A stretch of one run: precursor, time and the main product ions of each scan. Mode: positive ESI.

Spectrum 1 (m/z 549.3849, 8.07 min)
strong (>30%): 549.3853 546.4128
medium (5-30%): 547.4163 547.3652 546.3557 337.1105
weak (<5%): 547.8643 547.3068 546.4925 417.2879 233.0834

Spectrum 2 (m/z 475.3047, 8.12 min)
strong (>30%): 363.1774 307.1143 251.0508
medium (5-30%): 473.3389 472.3668 419.2470 364.1838 345.1326 308.1185 252.0536 172.1190 116.0540
weak (<5%): 420.2417 417.2828 337.1107 289.0744 147.1177

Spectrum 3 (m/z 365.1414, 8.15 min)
strong (>30%): 365.1417
medium (5-30%): 243.1007 89.0604

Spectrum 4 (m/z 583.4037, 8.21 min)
strong (>30%): 583.4018
weak (<5%): 580.8909 563.3905 558.0236 505.3548 447.2928 389.2591 337.1079 255.1655 234.9980 149.0592 117.0919

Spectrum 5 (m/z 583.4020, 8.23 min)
strong (>30%): 583.4017
medium (5-30%): 558.0260 264.0005 262.9986 235.0021 180.9925
weak (<5%): 563.3782 505.3455 450.2056 447.3139 375.1318 337.1142 323.0864 319.0551 265.0044 245.9948 244.9882 237.0580 236.0084 219.0040 216.9926 199.0019 181.9922 162.9782 152.9953

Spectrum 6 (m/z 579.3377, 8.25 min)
strong (>30%): 262.9988 235.0037 180.9919
medium (5-30%): 449.1998 393.1345 319.0621 264.0020 244.9879 237.0556 219.0083 216.9931 199.0034 162.9823 152.9964
weak (<5%): 450.2018 375.1237 347.1320 337.0746 293.1198 291.0663 281.0100 275.0717 245.9910 236.0061 191.0128

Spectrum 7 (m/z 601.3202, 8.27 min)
strong (>30%): 601.3204 315.1016
medium (5-30%): 545.2569 527.2464 499.2509 471.1823 316.1046 259.0383 179.0705
weak (<5%): 546.2600 528.2505 501.2607 500.2518 489.1935 472.1880 445.2022 443.1869 427.1927 415.1205 371.1289 369.1168 260.0419 241.0283 215.0469 213.0309 197.0820 177.0305 159.0204

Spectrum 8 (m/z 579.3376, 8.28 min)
strong (>30%): 262.9989 235.0037 180.9920
medium (5-30%): 449.2009 393.1358 319.0610 264.0017 244.9883 237.0547 219.0086 216.9918 199.0031 162.9817 152.9969
weak (<5%): 375.1269 337.0739 320.0642 293.1198 291.0674 281.0119 275.0717 245.9921 236.0084 191.0133 188.9980 181.9961 145.0059

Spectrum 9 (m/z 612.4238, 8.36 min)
strong (>30%): 612.4236
medium (5-30%): 609.3523
weak (<5%): 610.3527 563.3753 337.1078 315.1061 117.0925

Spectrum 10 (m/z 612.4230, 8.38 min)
strong (>30%): 612.4227
weak (<5%): 610.3500 609.3500 563.3798 505.3488 447.2985 389.2579 337.1122 331.2139 315.1026 283.2697 233.1785 180.9903 175.1350 157.1253 117.0920 89.0605

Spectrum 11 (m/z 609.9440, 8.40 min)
strong (>30%): 563.3829 505.3362 447.2983 429.2904 389.2573 337.1088 331.2157 233.1776 186.1255 180.9909 175.1346 157.1089 118.0951 117.0913 99.0817
medium (5-30%): 81.0326

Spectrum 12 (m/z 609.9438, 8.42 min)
strong (>30%): 564.3865 563.3882 505.3385 447.2988 389.2517 365.1452 337.1074 331.2128 313.2017 291.2263 233.1802 180.9944 175.1324 117.0935 115.0749

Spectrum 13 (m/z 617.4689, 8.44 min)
strong (>30%): 617.4671 540.0123
medium (5-30%): 558.0221 477.9969 476.0000 457.9884 455.9925 415.9790 413.9829 393.9753 351.9631 331.9575 289.9485
weak (<5%): 602.0346 541.0132 496.0046 395.9709 389.1731 373.9704 353.9633 337.1097 329.9606 291.9430 290.9309 287.9501 269.9407 269.1415 247.9353

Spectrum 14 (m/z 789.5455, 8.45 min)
strong (>30%): 789.5439
medium (5-30%): 337.1098 310.2905 184.0772
weak (<5%): 475.3262 365.1427 133.0856

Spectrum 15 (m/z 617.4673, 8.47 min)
strong (>30%): 617.4681 540.0128
medium (5-30%): 558.0223 477.9943 475.9995 455.9936 415.9791 413.9817 393.9745
weak (<5%): 613.9178 541.0109 478.9824 457.9839 411.9878 373.9709 371.9781 353.9627 351.9665 349.9673 337.1100 333.9568 331.9584 329.9606 311.9495 290.9293 289.9472 248.9828 245.9398

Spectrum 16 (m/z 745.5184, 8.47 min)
strong (>30%): 745.5164
medium (5-30%): 337.1059
weak (<5%): 310.2875 184.0747

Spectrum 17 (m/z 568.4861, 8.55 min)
strong (>30%): 365.1325 337.1058 310.2875 301.2795 257.2521 213.2241 175.1343 169.1982 133.0893 89.0590
medium (5-30%): 99.1186 85.1017

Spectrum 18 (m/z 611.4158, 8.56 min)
strong (>30%): 611.4147 609.3480
medium (5-30%): 337.1122 310.2874 309.2803
weak (<5%): 115.0772

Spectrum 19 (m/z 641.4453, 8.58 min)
strong (>30%): 641.4443
weak (<5%): 639.3947 621.4258 563.3838 365.1390 337.1091 325.2021 233.1811 175.1354 117.0915 80.9490

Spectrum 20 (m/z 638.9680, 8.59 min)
strong (>30%): 447.3000 233.1763 175.1351 117.0921
medium (5-30%): 621.4241 505.3454 389.2585 337.1126 331.2137 291.2218 186.1178 157.1050

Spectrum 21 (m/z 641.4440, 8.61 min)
strong (>30%): 641.4438
weak (<5%): 639.4423 639.3953 622.4250 621.4294 564.3862 563.3849 505.3300 447.3033 389.2546 371.2468 365.1423 337.1102 331.2144 325.1992 313.2046 283.2669 233.1733 215.1454 186.1265 175.1331 117.0919 99.0783

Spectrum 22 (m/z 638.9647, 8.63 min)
strong (>30%): 563.3856 505.3431 447.3024 389.2556 337.1052 331.2112 313.2033 233.1774 186.1263 175.1337 157.1051 117.0915 115.0752 99.0830
medium (5-30%): 621.4175 564.3862 449.3055 448.3073 445.2790 390.2503 371.2448 291.2188 255.1644 118.0950

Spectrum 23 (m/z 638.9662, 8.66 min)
strong (>30%): 621.4298 563.3857 505.3392 448.2998 447.2977 429.2826 389.2558 338.1037 337.1061 331.2131 313.1996 233.1782 215.1460 175.1342 157.1239 117.0917 99.0780
medium (5-30%): 622.4346 564.3868 506.3442 325.2016 234.1831 118.0964 115.0763

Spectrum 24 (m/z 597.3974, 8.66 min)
strong (>30%): 597.3974
medium (5-30%): 595.3704 574.3964 337.1071
weak (<5%): 575.3984 574.8921 365.1358

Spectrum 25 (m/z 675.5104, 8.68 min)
strong (>30%): 675.5094 365.1404 337.1089
medium (5-30%): 366.1447
weak (<5%): 365.0404 338.1073 337.0468

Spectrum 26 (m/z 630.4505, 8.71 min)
strong (>30%): 115.0762
medium (5-30%): 619.4112 505.3401 503.3231 447.2997 445.2724 390.2693 389.2519 387.2395 337.1071 331.2190 311.1838 185.1197 175.1359 173.1199 157.1268 157.1080 117.0916 97.0645

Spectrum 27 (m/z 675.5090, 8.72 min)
strong (>30%): 675.5089 365.1408 337.1083
medium (5-30%): 672.5135 366.1455
weak (<5%): 673.5258 673.4861 673.4239 671.5037 641.4505 338.1077

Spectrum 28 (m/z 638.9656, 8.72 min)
strong (>30%): 115.0741
medium (5-30%): 621.4295 505.3412 156.0962

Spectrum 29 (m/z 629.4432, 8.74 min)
strong (>30%): 387.2392 115.0761
medium (5-30%): 626.9217 562.3647 503.3178 501.3114 445.2856 427.2615 365.1410 338.1100 337.1158 311.1840 301.2729 289.2031 253.1447 197.1170 173.1176 169.1991 157.1230 117.0908 116.0781 99.0817 97.0651

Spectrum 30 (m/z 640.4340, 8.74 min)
strong (>30%): 640.4356
medium (5-30%): 115.0768
weak (<5%): 553.7848 337.1064 117.0940

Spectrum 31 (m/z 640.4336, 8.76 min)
strong (>30%): 640.4335
medium (5-30%): 337.1095 115.0776
weak (<5%): 621.4281 117.0919

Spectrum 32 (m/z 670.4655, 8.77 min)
strong (>30%): 670.4661
weak (<5%): 505.3419 337.1082 312.2986 175.1360 117.0916 81.0343 73.0664

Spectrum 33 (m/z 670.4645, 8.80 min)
strong (>30%): 670.4647
weak (<5%): 622.4303 621.4387 563.3814 505.3357 447.2974 389.2663 365.1294 337.1096 331.2125 313.2013 291.2101 233.1796 175.1326 157.1041 117.0918

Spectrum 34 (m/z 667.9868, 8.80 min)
strong (>30%): 621.4372 505.3421 447.2919 389.2592 337.1103 313.1992 255.1593 233.1796 186.1280 175.1342 157.1023 117.0918 99.0805
medium (5-30%): 563.3868 371.2458 365.1304 331.2104

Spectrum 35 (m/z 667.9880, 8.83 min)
strong (>30%): 621.4292 563.3824 505.3369 447.3021 389.2559 313.2046 233.1786 175.1344 117.0917
medium (5-30%): 664.4720 622.4341 564.3845 503.3317 487.3208 448.2980 445.2847 429.2885 390.2596 371.2399 337.1065 331.2112 291.2192 255.1598 234.1783 157.1044 115.0760 108.0880 99.0820

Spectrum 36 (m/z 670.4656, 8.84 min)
strong (>30%): 670.4661
weak (<5%): 621.4261 563.3857 505.3407 448.3012 447.3010 390.2567 389.2553 371.2441 337.1048 331.2116 313.2042 233.1777 186.1270 175.1354 157.1079 118.0964 117.0922

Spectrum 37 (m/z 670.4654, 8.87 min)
strong (>30%): 670.4649
weak (<5%): 622.4196 621.4299 564.3810 563.3850 561.3726 506.3408 505.3369 448.3051 447.2996 389.2570 337.1085 331.2097 313.2032 255.1616 233.1758 233.0821 186.1244 175.1353 157.1056 117.0923 115.0763

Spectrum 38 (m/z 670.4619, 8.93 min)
strong (>30%): 670.4634
medium (5-30%): 115.0742
weak (<5%): 494.3869 447.2891 337.1077 175.1349 97.0639

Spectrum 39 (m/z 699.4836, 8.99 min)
strong (>30%): 699.4857
weak (<5%): 697.5074 679.4711 621.4316 563.3805 506.3381 505.3410 447.2974 389.2573 389.2285 338.1185 337.1093 331.2092 313.1961 186.1265 175.1353 117.0916

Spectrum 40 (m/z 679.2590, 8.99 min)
strong (>30%): 365.1401 337.1084
medium (5-30%): 366.1456 338.1129
weak (<5%): 367.1457 175.1368 117.0912 108.0869

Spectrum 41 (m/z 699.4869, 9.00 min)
strong (>30%): 699.4855
weak (<5%): 679.4650 621.4255 564.3944 563.3809 506.3397 505.3422 448.2979 447.2906 429.2864 390.2664 389.2563 371.2522 337.1086 331.2014 313.2063 255.1550 233.1766 215.1491 186.1252 184.0743 175.1354 157.1057 118.0964 117.0906 99.0809

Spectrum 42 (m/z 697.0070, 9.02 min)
strong (>30%): 679.4665 621.4277 563.3846 505.3430 447.2994 389.2590 337.1076 331.2090 313.2020 255.1599 233.1758 175.1345 157.1059 117.0920
medium (5-30%): 680.4724 564.3916 561.3623 506.3402 390.2575 371.2478 291.2183 215.1521 186.1290 157.1236 118.0944 115.0759 99.0820 81.0312

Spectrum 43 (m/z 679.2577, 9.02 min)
strong (>30%): 365.1391 337.1078
medium (5-30%): 366.1424 338.1095 117.0922 108.0864
weak (<5%): 677.4692 367.1484 233.1770 175.1349 157.1232 115.0750 99.0802 87.0454

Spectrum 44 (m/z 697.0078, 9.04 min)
strong (>30%): 621.4258 563.3872 505.3397 447.2966 389.2554 233.1779 186.1255 175.1344 117.0928
medium (5-30%): 680.4680 679.4638 622.4331 564.3832 506.3382 448.2963 429.2832 390.2600 371.2401 337.1068 331.2129 313.2021 215.1467 157.1256 157.1037 118.0925 115.0755 108.0871 99.0804

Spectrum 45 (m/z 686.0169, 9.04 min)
strong (>30%): 679.4694 621.4234 563.3824 505.3408 447.2975 389.2553 175.1336 157.1235 117.0912
medium (5-30%): 680.4698 564.3829 561.3668 506.3479 503.3186 448.2999 371.2430 337.1077 331.2133 313.1978 291.2202 233.1773 215.1646 186.1278 159.1374 137.1082 115.0766 108.0860 99.0786

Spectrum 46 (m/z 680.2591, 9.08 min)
strong (>30%): 365.1403 337.1079
medium (5-30%): 366.1448 338.1117 117.0917 115.0764 108.0870 87.0449
weak (<5%): 677.9543 677.4526 367.1473 339.1098 233.1743 175.1337 157.1244 137.1061

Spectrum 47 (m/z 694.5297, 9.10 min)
strong (>30%): 691.4544 680.4766 679.4749 621.4215 563.3839 505.3419 447.2947 445.2786 389.2539 337.1099 233.1792 215.1473 185.1183 175.1371 157.1254 157.1042 117.0912 115.0753
medium (5-30%): 692.9680 692.4689 691.9519 564.3893 503.3307 448.3016 387.2400 371.2508 331.2164 313.1973

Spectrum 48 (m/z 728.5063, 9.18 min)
strong (>30%): 728.5057
medium (5-30%): 726.5125 726.1751 725.8412 725.5066
weak (<5%): 726.8382 725.3846 724.9747 679.4715 621.4297 563.3831 506.3384 505.3425 447.3008 389.2565 337.1078 313.2034 233.1771 215.1426 186.1251 175.1350 157.1264 157.1066 117.0913 115.0772 99.0829

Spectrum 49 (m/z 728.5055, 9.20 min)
strong (>30%): 728.5055
medium (5-30%): 726.1730 725.8411 725.5041
weak (<5%): 726.8404 726.5069 725.7315 680.4674 679.4688 622.4233 621.4335 563.3857 505.3398 448.2987 447.3003 390.2566 389.2560 365.1364 337.1106 331.2148 255.1550 233.1743 215.1464 186.1254 175.1355 157.1060 117.0914 99.0820

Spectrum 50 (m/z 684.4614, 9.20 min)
strong (>30%): 684.4594
weak (<5%): 680.9553 679.4642 662.4601 661.9575 661.4572 621.4228 563.3796 366.1417 365.1391 338.1104 337.1109 203.1309 115.0753 99.0823 97.0650 87.0441

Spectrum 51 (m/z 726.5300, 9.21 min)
strong (>30%): 724.4734 679.4685 621.4184 564.3876 563.3795 505.3395 467.3168 447.2987 389.2572 337.1092 331.2102 313.2027 186.1262 175.1345 157.1044 117.0919
medium (5-30%): 724.9835 680.4695 506.3469 496.3330 487.3266 448.3002 387.2401 371.2493 255.1582 233.1747 115.0729 87.0454

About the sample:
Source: Homo sapiens
Instrument: maXis
Preparation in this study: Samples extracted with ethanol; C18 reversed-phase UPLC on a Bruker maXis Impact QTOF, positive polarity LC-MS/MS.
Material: feces
Clinical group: healthy late preterm infant
Method: C18 RP-UPLC maXis Impact positive mode
Tags: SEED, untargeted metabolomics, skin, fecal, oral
